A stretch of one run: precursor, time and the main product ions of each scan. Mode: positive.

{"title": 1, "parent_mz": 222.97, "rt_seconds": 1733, "x": [204.217, 160.976, 125.000, 98.984], "height": [19, 100, 11, 6]}

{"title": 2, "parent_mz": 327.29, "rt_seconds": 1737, "x": [327.289, 309.278, 291.268, 273.818, 273.257, 253.217, 251.000, 239.200, 225.184, 213.184, 211.168, 207.174, 204.217, 199.169, 174.992, 125.132, 111.117, 98.984], "height": [100, 47, 49, 11, 6, 3, 25, 3, 3, 5, 3, 2, 9, 3, 8, 2, 3, 2]}

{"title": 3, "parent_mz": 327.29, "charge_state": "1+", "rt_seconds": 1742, "x": [327.288, 309.278, 291.268, 273.818, 273.257, 264.103, 253.216, 251.000, 239.200, 225.184, 221.189, 213.184, 211.168, 204.216, 199.169, 183.138, 174.992, 98.984], "height": [100, 40, 39, 14, 5, 2, 3, 34, 3, 3, 2, 3, 3, 10, 2, 2, 12, 2]}

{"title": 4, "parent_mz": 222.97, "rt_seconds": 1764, "x": [204.216, 204.132, 160.976, 125.000, 98.984], "height": [22, 5, 100, 11, 11]}

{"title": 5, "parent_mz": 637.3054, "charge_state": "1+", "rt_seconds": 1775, "x": [582.245, 581.243, 525.181, 447.907, 329.076, 284.078, 273.819, 204.221, 204.137], "height": [16, 100, 10, 4, 5, 5, 30, 24, 5]}

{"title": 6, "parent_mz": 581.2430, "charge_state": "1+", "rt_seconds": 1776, "x": [526.183, 525.179, 432.391, 423.383, 420.888, 346.144, 329.096, 329.074, 314.135, 284.078, 273.818, 264.104, 251.946, 210.992, 204.219, 204.135, 175.116, 173.983], "height": [19, 100, 5, 4, 4, 5, 5, 6, 5, 9, 44, 6, 8, 4, 39, 5, 5, 5]}

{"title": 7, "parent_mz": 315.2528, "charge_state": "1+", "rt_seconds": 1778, "x": [259.190, 203.127, 185.117], "height": [100, 40, 11]}

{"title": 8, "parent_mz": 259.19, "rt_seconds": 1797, "x": [259.190, 251.932, 245.082, 204.223, 203.127, 199.057, 193.863, 186.214, 185.117, 146.881, 133.833, 110.108, 109.958, 93.863, 80.106, 70.957], "height": [100, 4, 2, 21, 35, 4, 3, 3, 8, 3, 2, 3, 2, 2, 4, 2]}

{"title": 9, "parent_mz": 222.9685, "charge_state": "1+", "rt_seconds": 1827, "x": [218.036, 204.223, 204.139, 199.068, 199.056, 178.987, 177.974, 169.823, 160.976, 125.000, 98.984], "height": [4, 32, 7, 5, 4, 5, 5, 5, 100, 11, 11]}

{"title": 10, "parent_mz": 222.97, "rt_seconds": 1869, "x": [212.022, 208.950, 208.932, 204.222, 204.137, 160.976, 125.000, 98.984, 72.889, 64.025], "height": [5, 6, 5, 46, 12, 100, 12, 6, 5, 6]}

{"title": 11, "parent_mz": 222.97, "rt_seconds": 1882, "x": [217.152, 216.771, 208.236, 205.842, 204.220, 204.136, 199.050, 164.049, 160.976, 135.912, 125.000, 118.052, 118.035, 98.984, 66.927], "height": [5, 6, 5, 5, 47, 8, 9, 7, 100, 6, 14, 6, 5, 14, 6]}

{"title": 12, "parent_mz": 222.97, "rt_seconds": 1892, "x": [204.221, 204.137, 203.214, 160.976, 125.000, 120.914, 98.984, 76.015, 73.909, 62.937, 56.937], "height": [52, 11, 6, 100, 15, 7, 13, 6, 6, 6, 6]}

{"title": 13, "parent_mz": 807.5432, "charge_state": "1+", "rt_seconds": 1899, "x": [807.539, 788.878, 763.689, 712.844, 651.960, 644.919, 552.308, 551.302, 547.832, 507.281, 475.972, 329.041, 284.078, 273.818, 272.780, 272.249, 272.222, 272.125], "height": [73, 9, 8, 9, 10, 13, 22, 100, 8, 7, 7, 9, 9, 13, 9, 8, 8, 11]}

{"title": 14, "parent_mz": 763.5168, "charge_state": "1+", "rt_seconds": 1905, "x": [763.515, 675.461, 644.924, 509.282, 508.281, 507.276, 463.250, 447.866, 284.078, 273.818, 265.754, 264.103, 204.219], "height": [47, 5, 9, 6, 18, 100, 8, 6, 5, 32, 4, 4, 25]}

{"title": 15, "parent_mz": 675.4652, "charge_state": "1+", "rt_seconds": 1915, "x": [675.462, 651.953, 644.937, 603.044, 587.410, 466.789, 447.881, 420.228, 419.224, 375.198, 373.187, 329.054, 284.078, 273.818, 264.104, 251.930, 204.219, 204.134], "height": [32, 6, 11, 5, 9, 4, 5, 16, 100, 6, 5, 6, 9, 39, 6, 6, 30, 6]}

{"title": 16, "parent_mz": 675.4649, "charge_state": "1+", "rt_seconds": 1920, "x": [675.463, 652.095, 644.934, 586.525, 420.228, 419.224, 393.208, 375.199, 329.049, 284.077, 273.819, 272.840, 272.285, 251.928, 204.218, 204.133, 199.054], "height": [28, 5, 8, 4, 17, 100, 4, 12, 6, 8, 6, 5, 7, 6, 25, 5, 5]}

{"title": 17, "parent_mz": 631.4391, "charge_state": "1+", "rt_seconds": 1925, "x": [631.436, 543.384, 447.871, 376.202, 375.198, 331.171, 329.048, 284.077, 273.818, 251.927, 204.217], "height": [12, 6, 5, 15, 100, 4, 4, 5, 29, 4, 22]}

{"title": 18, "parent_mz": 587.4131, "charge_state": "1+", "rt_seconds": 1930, "x": [587.416, 499.358, 353.338, 332.175, 331.172, 329.039, 284.080, 273.817, 273.050, 272.796, 272.309, 272.030, 270.279, 265.705, 251.923, 204.217, 199.049, 174.201], "height": [8, 9, 5, 12, 100, 8, 9, 10, 7, 5, 12, 5, 5, 6, 7, 36, 6, 5]}

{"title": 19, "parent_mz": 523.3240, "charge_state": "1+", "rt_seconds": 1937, "x": [464.306, 463.302, 403.281, 365.265, 273.818, 204.216], "height": [26, 100, 8, 23, 7, 5]}

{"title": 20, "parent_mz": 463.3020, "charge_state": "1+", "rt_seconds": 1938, "x": [404.284, 403.281, 381.299, 284.076, 273.818, 204.218], "height": [21, 100, 10, 4, 19, 14]}

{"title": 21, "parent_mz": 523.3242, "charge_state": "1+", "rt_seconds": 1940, "x": [464.306, 463.302, 403.281, 366.268, 365.265, 273.818, 204.218], "height": [27, 100, 10, 6, 24, 10, 7]}

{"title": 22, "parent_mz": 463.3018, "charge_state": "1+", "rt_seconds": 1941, "x": [441.524, 404.284, 403.281, 381.298, 284.079, 273.817, 273.051, 272.167, 251.910, 204.223, 204.215, 204.141, 199.040], "height": [4, 18, 100, 8, 6, 6, 5, 6, 5, 16, 12, 4, 4]}

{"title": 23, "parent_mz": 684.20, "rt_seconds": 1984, "x": [644.972, 637.515, 482.149, 447.898, 432.118, 430.088, 429.088, 359.027, 355.069, 342.997, 284.078, 273.818, 268.978, 264.104, 251.942, 204.223, 204.138, 199.066], "height": [7, 4, 5, 5, 5, 21, 100, 37, 18, 5, 5, 44, 5, 6, 6, 35, 6, 5]}

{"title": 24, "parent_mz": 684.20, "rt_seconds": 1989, "x": [644.977, 616.841, 430.088, 429.088, 360.027, 359.027, 355.069, 333.032, 329.069, 284.078, 273.818, 273.051, 272.743, 272.334, 251.943, 204.221, 204.137, 199.067], "height": [7, 4, 18, 100, 6, 36, 19, 4, 5, 6, 9, 4, 5, 5, 4, 24, 5, 5]}

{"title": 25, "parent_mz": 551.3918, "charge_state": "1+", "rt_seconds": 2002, "x": [440.268, 439.265, 327.140, 273.818], "height": [20, 100, 24, 5]}

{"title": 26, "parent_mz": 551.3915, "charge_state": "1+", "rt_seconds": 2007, "x": [440.268, 439.265, 327.140], "height": [19, 100, 26]}

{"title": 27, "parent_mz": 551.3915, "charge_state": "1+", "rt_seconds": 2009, "x": [440.268, 439.265, 327.140], "height": [24, 100, 24]}

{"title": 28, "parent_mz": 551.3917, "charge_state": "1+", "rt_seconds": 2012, "x": [440.268, 439.265, 327.140], "height": [19, 100, 25]}

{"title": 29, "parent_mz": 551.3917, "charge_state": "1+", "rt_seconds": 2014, "x": [440.269, 439.265, 328.144, 327.140], "height": [23, 100, 4, 23]}

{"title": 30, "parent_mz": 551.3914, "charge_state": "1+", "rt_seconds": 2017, "x": [440.268, 439.265, 327.140], "height": [18, 100, 27]}

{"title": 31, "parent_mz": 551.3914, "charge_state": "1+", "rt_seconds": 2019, "x": [440.268, 439.265, 327.140], "height": [23, 100, 24]}

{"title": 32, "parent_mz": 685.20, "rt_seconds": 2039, "x": [430.088, 429.087, 360.027, 359.027, 355.069, 273.818, 204.229], "height": [26, 100, 6, 32, 19, 13, 9]}

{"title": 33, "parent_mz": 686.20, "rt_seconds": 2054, "x": [645.027, 431.085, 430.088, 429.088, 361.025, 360.028, 359.027, 357.067, 356.069, 355.069, 329.103, 273.818, 272.757, 272.307, 272.204, 251.967, 204.227, 204.143], "height": [7, 48, 100, 78, 15, 21, 36, 5, 15, 22, 5, 8, 4, 8, 5, 4, 28, 6]}

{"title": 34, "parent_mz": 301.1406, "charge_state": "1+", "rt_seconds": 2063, "x": [284.078, 273.818, 204.228, 204.143, 199.082, 189.016, 171.005], "height": [4, 29, 22, 5, 4, 100, 19]}

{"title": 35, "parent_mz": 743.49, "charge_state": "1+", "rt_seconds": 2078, "x": [743.488, 702.449, 688.501, 652.061, 644.992, 580.256, 460.221, 459.218, 418.363, 395.325, 373.997, 329.078, 284.077, 273.817, 264.103, 251.950, 204.229, 204.146], "height": [21, 6, 7, 6, 14, 6, 17, 100, 7, 6, 8, 10, 9, 59, 13, 11, 42, 9]}

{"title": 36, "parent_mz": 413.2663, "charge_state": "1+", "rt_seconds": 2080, "x": [329.086, 302.144, 301.140, 284.077, 273.817, 264.103, 251.957, 204.227, 204.141, 199.077, 189.015], "height": [9, 12, 100, 6, 40, 8, 6, 29, 6, 6, 5]}

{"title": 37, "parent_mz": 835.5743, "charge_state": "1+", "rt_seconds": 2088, "x": [835.570, 816.895, 775.202, 747.522, 644.971, 575.390, 569.826, 552.305, 551.301, 547.847, 517.693, 507.275, 447.897, 296.061, 284.078, 273.818, 264.105, 252.959], "height": [78, 6, 4, 9, 11, 4, 4, 25, 100, 4, 4, 10, 5, 5, 7, 38, 5, 5]}

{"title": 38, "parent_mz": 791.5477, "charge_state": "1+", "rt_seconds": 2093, "x": [791.545, 703.495, 644.974, 508.280, 507.276, 463.250, 284.077, 273.818], "height": [46, 7, 4, 20, 100, 8, 5, 24]}

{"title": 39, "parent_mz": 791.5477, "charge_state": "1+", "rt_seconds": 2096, "x": [791.545, 703.493, 644.961, 509.283, 508.279, 507.276, 463.249, 273.818], "height": [100, 2, 2, 2, 12, 45, 4, 10]}

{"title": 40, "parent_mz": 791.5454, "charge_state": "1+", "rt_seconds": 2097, "x": [791.547, 780.344, 742.343, 669.204, 644.940, 616.922, 606.995, 516.531, 507.276, 453.407, 447.878, 440.098, 382.082, 362.997, 284.077, 273.818, 264.103, 251.930], "height": [49, 6, 7, 6, 21, 7, 6, 7, 100, 6, 8, 6, 6, 7, 9, 64, 10, 7]}

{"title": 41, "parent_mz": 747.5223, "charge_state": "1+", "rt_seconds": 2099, "x": [747.518, 659.469, 644.943, 464.253, 463.250, 419.224, 284.077, 273.818, 204.228], "height": [33, 8, 5, 23, 100, 11, 4, 21, 16]}

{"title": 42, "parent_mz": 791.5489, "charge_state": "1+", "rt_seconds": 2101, "x": [791.545, 762.541, 644.950, 597.637, 508.279, 507.276, 472.283, 463.250, 329.055, 321.364, 284.077, 273.818, 273.050, 272.272, 272.187, 272.159, 251.934, 222.115], "height": [48, 6, 7, 5, 21, 100, 5, 10, 5, 5, 6, 8, 6, 9, 7, 5, 7, 5]}

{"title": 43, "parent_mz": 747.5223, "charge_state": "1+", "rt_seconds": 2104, "x": [747.519, 659.467, 644.984, 464.254, 463.250, 419.224, 273.817, 204.227], "height": [36, 7, 5, 20, 100, 8, 18, 14]}

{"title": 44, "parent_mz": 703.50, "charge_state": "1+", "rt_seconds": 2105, "x": [703.494, 615.444, 420.227, 419.224, 375.198, 273.817, 204.230], "height": [32, 8, 17, 100, 7, 18, 14]}

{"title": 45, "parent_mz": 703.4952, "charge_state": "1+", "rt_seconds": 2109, "x": [703.493, 644.973, 615.442, 420.227, 419.224, 375.198, 273.818, 204.227], "height": [34, 5, 7, 16, 100, 6, 15, 13]}

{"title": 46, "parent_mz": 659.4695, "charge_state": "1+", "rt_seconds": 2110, "x": [659.468, 644.968, 571.415, 376.202, 375.198, 331.173, 329.068, 284.078, 273.818, 264.103, 251.941, 204.228], "height": [19, 6, 7, 11, 100, 6, 4, 4, 25, 4, 5, 17]}

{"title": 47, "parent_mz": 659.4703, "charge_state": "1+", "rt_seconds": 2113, "x": [659.468, 644.949, 571.416, 376.201, 375.198, 331.172, 273.817, 204.227], "height": [16, 5, 8, 16, 100, 6, 20, 14]}

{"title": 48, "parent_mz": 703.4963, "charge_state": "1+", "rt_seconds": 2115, "x": [703.494, 701.750, 651.962, 644.994, 447.914, 420.226, 419.224, 390.092, 373.189, 369.240, 329.079, 316.374, 284.077, 273.818, 264.103, 253.039, 204.231, 204.146], "height": [29, 7, 8, 12, 9, 16, 100, 6, 7, 7, 7, 7, 9, 61, 8, 6, 46, 9]}

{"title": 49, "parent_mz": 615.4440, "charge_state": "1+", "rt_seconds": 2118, "x": [615.441, 527.391, 447.902, 332.175, 331.172, 329.071, 287.148, 284.077, 273.818, 272.107, 251.943, 204.231, 204.146], "height": [9, 5, 6, 13, 100, 5, 6, 4, 6, 4, 4, 22, 4]}

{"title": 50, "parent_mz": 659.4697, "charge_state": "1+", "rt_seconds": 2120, "x": [659.467, 654.809, 644.998, 607.249, 571.416, 449.258, 447.916, 376.200, 375.198, 346.395, 329.079, 284.078, 273.818, 265.851, 264.103, 259.792, 204.231, 204.147], "height": [18, 5, 10, 5, 8, 5, 8, 14, 100, 5, 11, 6, 50, 5, 7, 5, 37, 6]}

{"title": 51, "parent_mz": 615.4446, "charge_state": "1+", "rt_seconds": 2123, "x": [615.441, 527.391, 447.905, 406.285, 334.942, 332.175, 331.172, 329.072, 284.077, 273.819, 273.052, 272.287, 272.195, 272.147, 272.070, 251.947, 204.230, 199.067], "height": [13, 6, 7, 4, 4, 16, 100, 6, 7, 8, 5, 6, 4, 7, 5, 6, 28, 4]}

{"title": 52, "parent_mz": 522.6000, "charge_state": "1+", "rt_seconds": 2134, "x": [505.408, 481.833, 469.135, 463.302, 447.908, 329.074, 299.349, 298.346, 296.330, 284.079, 273.820, 273.798, 271.319, 270.315, 265.173, 251.948, 204.231, 199.070], "height": [20, 4, 5, 13, 6, 6, 19, 100, 5, 6, 29, 4, 9, 77, 5, 8, 27, 5]}

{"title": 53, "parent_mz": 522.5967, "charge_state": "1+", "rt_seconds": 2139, "x": [505.405, 474.194, 463.302, 447.891, 418.387, 329.064, 299.348, 298.346, 284.078, 273.818, 271.318, 270.315, 251.939, 238.298, 204.231, 204.147, 156.861, 146.016], "height": [10, 5, 19, 5, 4, 5, 15, 100, 10, 40, 10, 79, 6, 5, 31, 7, 4, 5]}

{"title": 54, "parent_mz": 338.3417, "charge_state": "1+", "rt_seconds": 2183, "x": [322.317, 321.314, 304.307, 303.303, 282.279, 273.817, 268.263, 254.248, 240.232, 226.216, 204.235, 163.148], "height": [9, 100, 6, 65, 6, 18, 4, 6, 5, 5, 13, 4]}

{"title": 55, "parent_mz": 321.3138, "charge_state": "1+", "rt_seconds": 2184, "x": [308.173, 303.303, 288.292, 284.078, 278.114, 274.189, 273.817, 269.134, 265.814, 264.105, 259.739, 229.932, 205.148, 204.234, 199.170, 199.061, 124.160, 111.976], "height": [5, 100, 5, 9, 5, 5, 53, 5, 5, 10, 5, 5, 5, 39, 5, 9, 5, 7]}

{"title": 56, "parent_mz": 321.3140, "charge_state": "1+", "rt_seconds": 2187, "x": [303.304, 284.078, 273.817, 265.701, 264.103, 204.237, 204.227, 204.152], "height": [100, 7, 33, 7, 5, 22, 7, 5]}

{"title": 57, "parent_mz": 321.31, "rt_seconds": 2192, "x": [303.304, 284.078, 273.818, 272.331, 272.299, 272.291, 272.246, 204.238, 204.229, 163.148], "height": [100, 5, 5, 5, 4, 4, 4, 20, 8, 5]}

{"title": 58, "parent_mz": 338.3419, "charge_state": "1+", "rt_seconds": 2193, "x": [322.317, 321.314, 304.307, 303.304, 282.278, 273.817, 268.263, 254.247, 240.232, 226.216, 204.235, 177.163], "height": [30, 100, 19, 65, 5, 11, 6, 6, 5, 5, 8, 5]}

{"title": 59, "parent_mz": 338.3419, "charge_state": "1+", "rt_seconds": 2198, "x": [329.066, 322.318, 321.314, 304.307, 303.304, 282.278, 273.818, 268.262, 254.248, 240.231, 212.201, 204.232, 199.066, 198.185, 177.163, 149.132], "height": [4, 30, 100, 22, 72, 4, 25, 6, 8, 6, 4, 19, 4, 4, 5, 6]}

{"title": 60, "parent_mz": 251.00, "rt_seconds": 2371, "x": [204.239, 174.992, 98.984], "height": [18, 100, 73]}

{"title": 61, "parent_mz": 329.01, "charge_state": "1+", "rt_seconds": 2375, "x": [273.818, 252.997, 252.003, 251.000, 204.236, 176.989, 174.992, 98.984], "height": [10, 100, 7, 54, 7, 16, 36, 14]}

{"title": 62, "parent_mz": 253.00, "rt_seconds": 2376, "x": [204.237, 176.989, 174.992, 98.984], "height": [27, 62, 69, 100]}

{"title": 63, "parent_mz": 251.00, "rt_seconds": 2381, "x": [204.238, 174.992, 98.984], "height": [16, 100, 73]}

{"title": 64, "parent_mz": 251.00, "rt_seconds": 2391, "x": [204.237, 174.992, 98.984], "height": [16, 100, 81]}

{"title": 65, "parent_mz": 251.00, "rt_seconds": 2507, "x": [204.232, 174.992, 98.984], "height": [15, 100, 81]}

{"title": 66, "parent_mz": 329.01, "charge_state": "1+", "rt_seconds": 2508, "x": [273.818, 252.997, 252.003, 251.000, 204.234, 176.989, 174.992, 98.984], "height": [9, 100, 7, 55, 7, 15, 33, 14]}

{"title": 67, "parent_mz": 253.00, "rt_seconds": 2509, "x": [204.235, 204.149, 199.064, 176.989, 175.996, 174.992, 162.074, 98.984, 90.986], "height": [30, 6, 5, 76, 4, 68, 4, 100, 4]}

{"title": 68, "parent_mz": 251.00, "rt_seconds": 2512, "x": [204.234, 174.992, 98.984], "height": [15, 100, 77]}

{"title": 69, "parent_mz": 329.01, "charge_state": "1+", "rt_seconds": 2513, "x": [273.818, 252.997, 252.003, 251.000, 204.233, 176.989, 174.992, 98.984], "height": [9, 100, 7, 53, 7, 17, 31, 16]}

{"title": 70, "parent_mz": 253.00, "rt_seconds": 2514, "x": [204.234, 199.054, 176.989, 174.992, 139.087, 98.984], "height": [28, 7, 63, 71, 4, 100]}

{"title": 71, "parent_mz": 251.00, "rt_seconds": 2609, "x": [204.233, 174.992, 98.984], "height": [15, 100, 75]}

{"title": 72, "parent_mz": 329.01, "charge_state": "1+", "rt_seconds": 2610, "x": [273.818, 252.997, 252.003, 251.000, 204.236, 176.989, 174.992, 98.984], "height": [8, 100, 7, 55, 7, 17, 34, 14]}

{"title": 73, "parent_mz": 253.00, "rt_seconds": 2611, "x": [204.238, 204.153, 199.074, 176.989, 174.992, 98.984], "height": [29, 5, 6, 70, 64, 100]}

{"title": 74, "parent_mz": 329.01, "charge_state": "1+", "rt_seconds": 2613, "x": [273.818, 252.997, 252.003, 251.000, 204.236, 176.989, 174.992, 98.984], "height": [8, 100, 5, 53, 6, 14, 30, 12]}

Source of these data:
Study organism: Bacteria
MS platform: LTQ Orbitrap
Study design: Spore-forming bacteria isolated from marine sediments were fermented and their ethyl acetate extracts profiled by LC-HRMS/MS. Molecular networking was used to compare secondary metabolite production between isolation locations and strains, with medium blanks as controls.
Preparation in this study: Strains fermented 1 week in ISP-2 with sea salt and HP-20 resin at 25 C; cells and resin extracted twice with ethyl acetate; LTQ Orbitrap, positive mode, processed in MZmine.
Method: LTQ Orbitrap positive mode
Medium: ISP-2 broth with sea salt
Material: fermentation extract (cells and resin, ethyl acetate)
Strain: isolate KP133
Project: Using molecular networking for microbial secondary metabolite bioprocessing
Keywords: Actinomycetes, Bacillus
